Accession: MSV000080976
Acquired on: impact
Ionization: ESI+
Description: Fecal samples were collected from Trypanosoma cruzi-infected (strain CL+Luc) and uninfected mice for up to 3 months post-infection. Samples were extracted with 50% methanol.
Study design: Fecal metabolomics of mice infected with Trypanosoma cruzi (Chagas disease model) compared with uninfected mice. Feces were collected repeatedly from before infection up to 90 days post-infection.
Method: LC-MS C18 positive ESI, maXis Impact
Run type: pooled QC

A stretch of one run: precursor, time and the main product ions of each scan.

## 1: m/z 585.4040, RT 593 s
{"peaks": [[80.9529,1],[87.0494,1],[108.0893,1],[117.0910,1],[157.1256,1],[175.1377,1],[389.2539,1],[402.2607,1],[433.2824,1],[447.2892,1],[460.8083,1],[505.3415,1],[549.3618,1],[563.3694,1],[582.3858,1],[583.3910,1],[583.8727,1],[585.3967,100]]}

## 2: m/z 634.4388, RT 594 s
{"peaks": [[87.0490,24],[99.0842,18],[108.0891,21],[115.0801,16],[117.0957,43],[133.0913,13],[157.1259,14],[175.1361,25],[233.1780,15],[313.2018,15],[331.2134,12],[333.1913,19],[389.2526,28],[391.2310,21],[405.2504,14],[429.2868,11],[431.2728,11],[447.2950,28],[449.2734,18],[505.3354,30],[507.3230,11],[521.3337,11],[563.3799,15],[565.3507,13],[621.4141,23],[631.4132,85],[631.6627,100],[631.9115,85],[632.1662,47],[632.4150,17]]}

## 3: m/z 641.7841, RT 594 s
{"peaks": [[117.0953,86],[133.0894,33],[157.1270,36],[175.1367,56],[233.1778,48],[313.1996,51],[333.1888,30],[351.2255,39],[371.2395,32],[380.2453,44],[381.2412,31],[389.2544,100],[391.2335,51],[409.2714,46],[409.7692,31],[410.2582,75],[410.7627,48],[438.2899,79],[439.2820,61],[439.7817,42],[447.2971,82],[449.2752,48],[467.3079,51],[468.3015,81],[468.8021,41],[497.3220,57],[505.3341,47],[526.3417,31],[563.3793,45],[621.4113,47],[638.4203,32],[638.6645,31],[638.7526,34],[638.9142,49],[639.0883,39],[639.4208,46]]}

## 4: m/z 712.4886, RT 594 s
{"peaks": [[87.0485,63],[89.0640,59],[99.0843,100],[115.0789,58],[117.0957,94],[133.0903,81],[157.1277,76],[175.1369,73],[177.1158,53],[233.1770,64],[391.2314,46],[432.2673,57],[439.2841,47],[446.2843,62],[447.2912,42],[460.2988,49],[475.8076,44],[505.3355,49],[507.3200,45],[637.4116,44],[651.4299,46],[658.1053,63],[658.4286,81],[658.7673,61],[667.4250,41],[693.1345,52],[695.4565,54],[709.4681,86],[710.4744,46]]}

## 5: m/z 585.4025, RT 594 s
{"peaks": [[87.0476,1],[89.0643,1],[117.0965,2],[161.1235,1],[175.1334,1],[184.8936,1],[233.1792,1],[284.8221,1],[351.2284,1],[380.2446,1],[389.2469,1],[447.2854,1],[505.3384,2],[549.3568,1],[582.3961,1],[583.8773,1],[585.3950,100]]}

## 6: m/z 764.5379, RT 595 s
{"peaks": [[99.0844,2],[117.0944,3],[157.1257,1],[175.1360,2],[342.2227,1],[389.2570,1],[409.2675,2],[438.2886,4],[438.7898,2],[447.2946,3],[467.3131,3],[467.8145,2],[496.3287,2],[496.8286,2],[497.3343,1],[505.3348,2],[525.3521,3],[554.3776,3],[563.3738,2],[583.4008,2],[621.4210,2],[679.4595,3],[707.1340,2],[712.1436,13],[712.4767,12],[712.8099,9],[713.1475,4],[737.5035,3],[741.4931,4],[741.8289,5],[742.1620,5],[742.5001,1],[760.8286,2],[761.1705,3],[761.5044,2],[764.5284,100]]}

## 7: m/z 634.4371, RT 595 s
{"peaks": [[87.0491,28],[99.0845,30],[108.0893,20],[115.0806,17],[117.0957,63],[133.0885,21],[157.1143,22],[157.1246,25],[175.1368,39],[186.1283,21],[233.1781,26],[313.2001,23],[331.2118,21],[371.2446,20],[389.2530,48],[391.2332,20],[446.2879,24],[447.2931,66],[449.2737,18],[475.3091,20],[505.3327,31],[563.3783,37],[621.4209,33],[631.4117,78],[631.6625,100],[631.9147,74],[632.1685,51],[632.4163,25]]}

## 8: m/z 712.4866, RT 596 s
{"peaks": [[87.0496,1],[89.0661,1],[99.0854,1],[108.0909,1],[115.0792,1],[117.0955,2],[133.0904,1],[157.1247,1],[175.1360,2],[233.1765,1],[349.1847,1],[389.2535,1],[424.2711,1],[433.2765,1],[446.2812,1],[447.2890,1],[505.3246,1],[563.3747,1],[621.4102,1],[639.4044,1],[658.1006,1],[658.4370,1],[679.4542,1],[695.4496,1],[697.4366,1],[709.4709,1],[710.4702,1],[710.7358,1],[710.7859,1],[710.9845,1],[712.4769,100]]}

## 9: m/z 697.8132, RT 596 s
{"peaks": [[87.0492,22],[99.0843,19],[115.0794,34],[117.0954,55],[133.0904,24],[157.1247,28],[175.1360,38],[186.1287,17],[347.2077,19],[377.2124,20],[405.2472,25],[424.2701,17],[446.2913,17],[453.2867,19],[504.3270,23],[505.3335,18],[535.3478,19],[643.7593,19],[649.1049,18],[649.4377,19],[678.4526,30],[695.4483,43],[695.7282,36],[695.9649,88],[696.2218,100]]}

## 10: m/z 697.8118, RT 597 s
{"peaks": [[87.0489,1],[99.0854,1],[108.0895,1],[115.0791,1],[117.0949,2],[133.0903,1],[157.1253,1],[175.1370,1],[177.1160,1],[233.1790,1],[389.2547,1],[417.2706,1],[419.2624,1],[424.2744,1],[439.2801,1],[447.2986,1],[463.2894,1],[468.2955,1],[477.3083,1],[643.4225,1],[643.7640,1],[679.4515,1],[694.9745,1],[695.4631,1],[695.7242,1],[695.9702,3],[696.2216,4],[697.8019,100]]}

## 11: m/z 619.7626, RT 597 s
{"peaks": [[87.0488,1],[99.0843,1],[108.0900,2],[115.0790,1],[117.0951,3],[137.1103,1],[157.1271,1],[175.1368,2],[186.1264,1],[233.1808,1],[255.1598,1],[347.2064,1],[389.2542,1],[405.2452,2],[447.2957,2],[453.2941,1],[477.9849,1],[482.3131,1],[505.3332,1],[540.0051,1],[558.0207,1],[563.3743,1],[619.7534,100]]}

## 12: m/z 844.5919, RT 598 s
{"peaks": [[117.0943,1],[175.1379,1],[186.1282,1],[233.1804,1],[389.2545,1],[447.2915,2],[448.3034,1],[505.3322,2],[506.3422,1],[563.3773,1],[621.4235,1],[622.4238,1],[679.4623,1],[737.5036,1],[790.1928,5],[790.5294,5],[790.8589,3],[791.1996,1],[791.5252,1],[795.5389,1],[796.5455,1],[841.5845,3],[841.9212,4],[842.2489,5],[842.5804,5],[842.9135,3],[844.5837,100]]}

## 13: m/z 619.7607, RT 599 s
{"peaks": [[87.0493,1],[108.0906,1],[115.0811,1],[117.0965,1],[175.1364,1],[186.1294,1],[233.1803,1],[331.2153,1],[347.2056,1],[361.2242,1],[389.2535,2],[395.2539,1],[409.2682,1],[419.2633,1],[424.2737,1],[429.2863,1],[438.2856,1],[447.2935,1],[453.2985,1],[463.2859,1],[505.3355,1],[540.0103,1],[563.3799,1],[616.3924,1],[619.7538,100]]}

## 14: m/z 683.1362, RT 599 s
{"peaks": [[87.0492,1],[89.0634,1],[99.0848,1],[108.0909,1],[115.0800,1],[117.0968,3],[133.0899,1],[157.1260,1],[175.1373,2],[177.1183,1],[233.1803,1],[347.2061,1],[363.2026,1],[389.2499,1],[405.2487,1],[447.2952,1],[449.2681,1],[467.3077,1],[505.3333,2],[563.3777,1],[621.4184,1],[679.4529,2],[679.7004,2],[679.9456,1],[680.2004,1],[680.4617,1],[680.9811,1],[683.1277,100]]}

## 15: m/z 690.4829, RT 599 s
{"peaks": [[87.0495,45],[89.0642,40],[115.0793,40],[117.0947,100],[133.0902,55],[157.1276,53],[175.1361,76],[177.1158,40],[233.1786,43],[363.1979,46],[380.2466,48],[389.2520,86],[396.2485,79],[402.2608,50],[403.2496,56],[425.2673,62],[438.2983,43],[439.2834,45],[447.2958,80],[461.2968,45],[467.3107,47],[483.3089,47],[505.3379,44],[512.3311,48],[541.3491,40],[563.3798,42],[634.0941,74],[634.4308,97],[634.7589,63],[635.0981,50],[679.4649,47],[687.4604,68],[687.7894,69],[688.1194,91],[688.4573,44],[688.7874,42]]}

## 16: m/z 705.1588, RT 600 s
{"peaks": [[115.0787,36],[117.0955,74],[133.0898,29],[157.1258,28],[175.1359,33],[186.1281,30],[233.1782,33],[349.1851,56],[360.2148,30],[380.2501,35],[389.2458,79],[407.2285,36],[409.2714,31],[418.2581,50],[418.7599,27],[447.2874,69],[476.2990,60],[505.3321,60],[534.3406,45],[534.8486,25],[563.3711,54],[564.3773,25],[621.4128,39],[639.3930,25],[648.7643,30],[649.1062,43],[649.4373,23],[679.4555,38],[682.7924,85],[683.1290,91],[683.4634,100],[683.7977,48],[701.7945,43],[702.1255,44],[702.4749,37],[702.7946,35]]}

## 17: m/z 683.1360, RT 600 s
{"peaks": [[87.0485,1],[89.0651,1],[99.0853,1],[108.0904,1],[115.0787,1],[117.0959,2],[133.0889,1],[157.1257,1],[175.1381,1],[233.1786,1],[313.2013,1],[331.2148,1],[371.2454,1],[389.2557,1],[432.2729,1],[447.2937,1],[461.2923,1],[489.3266,1],[505.3321,1],[563.3774,1],[609.3849,1],[621.4202,1],[667.4255,1],[679.4570,1],[679.6978,1],[680.4667,1],[681.4517,1],[683.1282,100]]}

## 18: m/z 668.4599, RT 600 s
{"peaks": [[87.0494,1],[89.0644,1],[99.0852,2],[108.0902,1],[115.0800,1],[117.0959,5],[133.0888,1],[137.1117,1],[157.1278,1],[175.1366,3],[177.1177,1],[186.1272,1],[233.1797,2],[389.2505,2],[405.2471,1],[419.2629,1],[435.2582,1],[447.2983,2],[477.3057,1],[505.3363,1],[551.3432,1],[563.3859,1],[593.3909,1],[648.7679,1],[651.4241,1],[665.4383,1],[666.4533,2],[668.4512,100]]}

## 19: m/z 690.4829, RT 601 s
{"peaks": [[87.0480,33],[117.0954,78],[133.0905,46],[157.1272,45],[175.1367,54],[186.1279,31],[233.1774,31],[305.1582,33],[331.2143,30],[371.2429,39],[380.2459,38],[389.2546,60],[396.2443,51],[409.2658,32],[425.2685,50],[433.2801,35],[447.2932,100],[454.2831,48],[454.7888,34],[483.3036,63],[505.3348,41],[512.3257,37],[512.8309,32],[541.3510,36],[563.3770,40],[595.3683,33],[621.4180,35],[634.4324,45],[653.4080,31],[668.1180,41],[668.4543,69],[668.7913,39],[687.4537,33],[687.7872,42],[688.1212,55],[688.4500,43]]}

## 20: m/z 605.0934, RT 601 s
{"peaks": [[87.0493,55],[99.0858,44],[108.0897,83],[115.0791,43],[117.0954,59],[157.1270,44],[166.1314,28],[175.1368,64],[186.1303,34],[233.1787,49],[313.2056,36],[361.2195,26],[371.2415,30],[375.2368,23],[389.2548,72],[419.2682,28],[429.2878,30],[431.2913,31],[433.2831,33],[447.2966,78],[467.3060,24],[489.3227,33],[491.3220,41],[505.3300,60],[549.3600,43],[563.3801,65],[603.4083,100]]}

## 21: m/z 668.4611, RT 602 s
{"peaks": [[87.0484,39],[89.0643,26],[99.0842,38],[108.0912,43],[115.0794,39],[117.0945,100],[137.1106,23],[157.1260,46],[175.1365,59],[233.1746,32],[333.1939,25],[377.2167,30],[389.2523,46],[395.2523,24],[405.2469,23],[419.2634,30],[431.2856,25],[433.2804,26],[435.2563,29],[438.2861,22],[447.2925,52],[468.2981,25],[505.3338,37],[551.3409,26],[563.3778,33],[593.3842,24],[621.4229,38],[651.4381,24],[665.4287,36],[666.4591,26]]}

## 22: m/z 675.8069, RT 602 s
{"peaks": [[115.0796,13],[117.0951,29],[133.0904,12],[157.1257,14],[175.1361,26],[233.1780,14],[319.1748,12],[345.2083,13],[374.2325,16],[377.2179,20],[389.2522,25],[403.2488,19],[409.2691,16],[431.2777,12],[432.2713,24],[433.2751,12],[435.2578,13],[438.2902,13],[447.2917,25],[461.2932,23],[490.3139,22],[490.8131,14],[505.3381,17],[519.3345,16],[548.3580,15],[563.3753,19],[619.7537,14],[621.4147,12],[672.7742,17],[673.1065,17],[673.4474,37],[673.7097,18],[673.7834,14],[673.9570,63],[674.1130,12],[674.2034,100]]}

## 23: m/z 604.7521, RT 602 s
{"peaks": [[99.0857,62],[108.0914,82],[115.0806,34],[117.0956,100],[157.1253,48],[175.1366,66],[233.1763,55],[313.2022,51],[375.2366,43],[380.2461,44],[389.2575,95],[402.2603,35],[431.2789,47],[433.2777,68],[447.2923,69],[505.3350,76],[535.3494,40],[563.3810,48]]}

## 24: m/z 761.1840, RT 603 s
{"peaks": [[99.0842,1],[115.0798,1],[117.0954,3],[133.0898,1],[157.1265,1],[175.1362,2],[233.1775,1],[313.2031,1],[380.2463,1],[389.2547,2],[409.2680,2],[409.7696,1],[438.2917,3],[438.7908,2],[447.2925,2],[467.3129,2],[467.8103,3],[468.3113,1],[496.3284,2],[496.8331,2],[497.3341,1],[505.3313,2],[525.3574,3],[525.8548,2],[554.3718,1],[554.8785,1],[555.3735,1],[583.3904,1],[612.9231,1],[621.4157,1],[683.1295,2],[706.8068,1],[707.1465,1],[737.4996,2],[746.4994,1],[761.1763,100]]}

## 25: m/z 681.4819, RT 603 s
{"peaks": [[99.0854,11],[117.0952,18],[157.1276,9],[175.1361,17],[186.1279,8],[233.1760,8],[371.2403,8],[374.2354,7],[389.2545,22],[409.2666,9],[432.2707,8],[435.2695,7],[447.2930,21],[461.2880,8],[505.3360,16],[563.3797,9],[621.4193,11],[667.4268,8],[677.7831,58],[678.1166,100],[678.4512,74],[678.7879,31],[678.9395,15],[679.1251,10],[679.1928,12],[679.4575,31]]}

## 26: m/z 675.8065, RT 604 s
{"peaks": [[99.0850,16],[115.0790,18],[117.0953,49],[133.0899,26],[151.0892,15],[175.1358,28],[186.1268,19],[233.1783,17],[313.2014,23],[319.1725,20],[374.2303,19],[375.2328,15],[377.2159,26],[380.2474,29],[389.2532,32],[403.2536,29],[409.2687,32],[409.7697,20],[432.2723,28],[438.2931,22],[438.7905,17],[447.2917,38],[461.2921,34],[461.7954,16],[468.3014,15],[490.3138,28],[505.3357,25],[519.3350,28],[548.3527,17],[563.3750,18],[621.4214,20],[653.7742,21],[673.4529,25],[673.7130,20],[673.9543,75],[674.2054,100]]}

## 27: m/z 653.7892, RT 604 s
{"peaks": [[87.0486,56],[89.0643,30],[99.0840,46],[108.0907,65],[115.0787,67],[117.0947,91],[137.1113,38],[157.1262,41],[166.1321,32],[175.1373,100],[233.1784,50],[371.2403,38],[375.2367,39],[389.2539,59],[391.2332,31],[405.2477,31],[429.2843,35],[433.2807,34],[438.2859,31],[447.2948,100],[449.2740,58],[477.3058,37],[505.3404,71],[563.3710,46],[564.3795,30],[565.3604,31],[621.4141,39],[637.4131,46],[651.4296,33],[651.9422,65],[652.1949,48]]}

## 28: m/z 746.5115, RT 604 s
{"peaks": [[87.0492,31],[99.0854,83],[108.0919,46],[115.0789,51],[117.0956,72],[133.0892,37],[157.1266,100],[175.1374,81],[177.1170,40],[233.1788,53],[371.2424,26],[389.2550,29],[447.2867,35],[505.3358,43],[563.3711,48],[621.4135,31],[679.4584,38],[692.1200,55],[692.4599,46],[692.7936,35],[697.4669,36],[731.4882,26],[731.8256,30],[737.5169,27],[743.2602,33],[743.5030,64],[743.7546,60],[744.0041,34],[744.2448,35]]}

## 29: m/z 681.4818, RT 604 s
{"peaks": [[87.0499,5],[117.0951,11],[133.0891,6],[175.1372,7],[186.1273,6],[233.1754,5],[380.2487,5],[389.2531,11],[409.2725,6],[447.2938,12],[461.2915,6],[490.3153,6],[505.3355,9],[563.3823,8],[621.4160,9],[653.4138,5],[667.4292,5],[677.7823,62],[678.1182,100],[678.4523,65],[678.7868,27],[678.9471,5],[679.1064,8],[679.1910,7],[679.4511,19]]}

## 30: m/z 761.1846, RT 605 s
{"peaks": [[99.0855,2],[115.0791,1],[117.0954,3],[175.1366,2],[351.2292,1],[380.2494,3],[380.7495,1],[389.2491,2],[409.2702,2],[409.7712,2],[438.2924,3],[438.7909,2],[439.2928,1],[447.2955,2],[467.3098,3],[467.8155,3],[468.3115,2],[496.3319,2],[496.8344,3],[497.3357,1],[505.3321,1],[525.3550,2],[525.8590,2],[563.3809,2],[612.9147,1],[621.4241,2],[679.4551,2],[731.8254,1],[737.5010,2],[746.1719,2],[746.8267,1],[761.1755,100]]}

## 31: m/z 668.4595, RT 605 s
{"peaks": [[87.0489,1],[99.0846,1],[115.0799,1],[117.0953,1],[175.1364,1],[233.1782,1],[371.2427,1],[380.2486,1],[381.2389,1],[389.2526,1],[391.2332,1],[447.2945,1],[468.3018,1],[497.3210,1],[505.3381,1],[526.3403,1],[563.3766,1],[621.4197,1],[623.3986,1],[668.4512,100]]}

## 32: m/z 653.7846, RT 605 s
{"peaks": [[87.0496,1],[99.0843,1],[108.0897,1],[115.0800,1],[117.0946,2],[157.1259,1],[175.1370,2],[186.1275,1],[233.1773,1],[331.2130,1],[333.1898,1],[347.2043,1],[371.2419,1],[380.2448,1],[388.2463,1],[389.2516,1],[391.2355,1],[417.2635,1],[446.2866,1],[447.2937,2],[449.2786,1],[505.3376,1],[563.3783,1],[621.4238,1],[651.9421,1],[652.1898,1],[653.7758,100]]}

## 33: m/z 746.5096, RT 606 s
{"peaks": [[87.0474,1],[99.0848,1],[108.0913,1],[115.0794,1],[117.0960,3],[133.0894,1],[157.1263,1],[175.1367,2],[233.1779,1],[389.2526,1],[432.2735,1],[447.2892,1],[505.3410,1],[549.3659,1],[563.3734,1],[621.4215,1],[668.4486,1],[679.4650,1],[692.4637,1],[692.7952,1],[697.4690,1],[731.4923,1],[731.8217,1],[737.5036,1],[743.0061,1],[743.2542,1],[743.5056,2],[743.7563,1],[744.0002,1],[744.2500,1],[744.4761,1],[744.5187,1],[746.5011,100]]}

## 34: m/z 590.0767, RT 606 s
{"peaks": [[87.0479,1],[108.0899,1],[117.0964,1],[137.1114,1],[157.1270,1],[175.1394,2],[233.1777,1],[313.1986,1],[371.2408,1],[389.2520,2],[433.2799,1],[438.2950,1],[447.2924,2],[505.3386,2],[563.3773,1],[587.3860,1],[587.5527,3],[587.6398,1],[588.4103,1],[588.5547,2],[590.0684,100]]}

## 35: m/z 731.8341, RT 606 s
{"peaks": [[87.0493,1],[99.0851,1],[117.0948,1],[133.0909,1],[157.1263,1],[175.1373,1],[233.1798,1],[446.2834,1],[447.2964,1],[449.2728,1],[453.2905,1],[511.3330,1],[563.3680,1],[565.3523,1],[621.4155,1],[653.4361,1],[677.4447,1],[677.7834,1],[678.1232,1],[682.7944,1],[683.4539,1],[712.4782,1],[716.8102,1],[725.4626,1],[728.4894,1],[728.7601,1],[728.8043,1],[731.8257,100]]}

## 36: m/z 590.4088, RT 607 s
{"peaks": [[87.0483,1],[108.0893,1],[117.0959,1],[175.1359,1],[331.2134,1],[371.2456,1],[389.2481,1],[438.2881,1],[447.2899,1],[467.3150,1],[505.3393,1],[525.3518,1],[563.3830,1],[587.5494,3],[588.4013,1],[588.5544,1],[590.4022,100]]}

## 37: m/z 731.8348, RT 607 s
{"peaks": [[87.0493,1],[89.0645,1],[99.0839,1],[115.0798,1],[117.0960,1],[133.0903,1],[157.1257,1],[175.1358,1],[177.1157,1],[233.1781,1],[388.2437,1],[454.2841,1],[467.3121,1],[468.2996,1],[490.3132,1],[505.3340,1],[555.3657,1],[653.4389,1],[677.4454,1],[677.7902,1],[682.7889,1],[683.1225,1],[709.4697,1],[717.1588,1],[728.4900,1],[728.9952,1],[731.8256,100]]}

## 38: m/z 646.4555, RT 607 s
{"peaks": [[99.0858,26],[115.0798,24],[117.0957,59],[175.1347,34],[233.1760,31],[313.2029,34],[347.2084,28],[359.2274,30],[371.2421,30],[380.2491,48],[388.2452,56],[389.2529,64],[395.2538,29],[405.2468,40],[409.2683,36],[417.2686,56],[424.2760,29],[431.2796,28],[438.2890,38],[438.7929,23],[446.2886,60],[446.7873,28],[447.2971,100],[463.2869,37],[467.3160,37],[475.3081,40],[475.8121,35],[496.3329,35],[504.3303,51],[505.3319,44],[533.3507,26],[563.3728,31],[621.4200,24],[643.4257,27],[643.7599,25],[644.0911,40]]}

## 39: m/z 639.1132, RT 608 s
{"peaks": [[87.0483,58],[99.0855,64],[108.0916,57],[115.0795,60],[117.0951,100],[137.1102,47],[157.1268,57],[175.1361,80],[186.1283,32],[233.1800,48],[313.1994,27],[331.2111,30],[347.2082,55],[389.2508,83],[405.2499,52],[419.2668,32],[424.2737,34],[447.2961,85],[453.2932,29],[463.2916,39],[505.3378,79],[563.3773,52],[579.3717,28],[621.4178,63],[635.4115,39],[635.6702,92],[635.9227,38],[636.1622,37],[636.9383,51],[637.1881,71],[637.4319,79]]}

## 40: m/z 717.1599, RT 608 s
{"peaks": [[99.0852,1],[115.0808,1],[117.0939,2],[133.0893,1],[157.1253,1],[175.1372,2],[233.1758,1],[389.2481,1],[391.2334,1],[405.2458,1],[419.2655,1],[424.2743,1],[439.2802,1],[477.3018,1],[505.3316,1],[540.3568,1],[563.3821,1],[663.1086,1],[668.1208,1],[668.4535,1],[679.4639,1],[681.4415,1],[695.4594,1],[697.4617,1],[709.4716,1],[715.4717,1],[717.1498,100]]}
